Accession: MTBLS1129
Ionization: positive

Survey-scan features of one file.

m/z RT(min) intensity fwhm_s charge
663.885 2.79 7.3e3 2 2
544.957 2.79 5.9e3 2 -
231.910 2.79 5.0e3 3 -
819.381 2.79 4.5e3 2 3
812.057 2.79 4.4e3 2 3
804.726 2.80 4.1e3 2 3
790.071 2.80 4.0e3 2 3
609.295 2.80 1.0e4 2 -
462.254 2.81 1.4e4 3 -
305.153 2.81 4.4e3 3 2
422.733 2.81 4.3e3 2 2
447.597 2.81 4.2e3 3 3
409.198 2.81 6.3e3 2 3
529.295 2.82 5.2e3 2 2
695.037 2.82 5.2e3 3 3
578.306 2.82 4.5e3 2 3
481.263 2.83 1.4e4 3 1
476.305 2.84 3.0e4 2 1
459.278 2.84 4.1e3 3 -
257.164 2.84 1.0e4 3 -
257.161 2.86 1.0e4 3 -
578.253 2.87 1.7e4 2 3
847.899 2.87 1.6e4 2 2
434.194 2.87 1.3e4 3 -
594.614 2.87 8.6e3 2 3
590.899 2.87 4.7e3 2 3
469.750 2.87 1.7e4 2 -
469.501 2.87 1.6e4 2 2
433.942 2.87 1.6e4 3 2
625.665 2.87 9.0e3 2 3
393.201 2.88 2.6e4 2 2
393.452 2.88 2.2e4 2 -
523.932 2.88 1.5e4 3 3
785.395 2.88 3.8e3 2 -
393.952 2.88 3.8e3 2 -
525.532 2.88 3.8e3 3 2
516.314 2.89 7.5e3 2 -
360.188 2.89 5.3e3 2 3
539.778 2.89 4.6e3 3 2
681.380 2.90 5.2e3 3 2
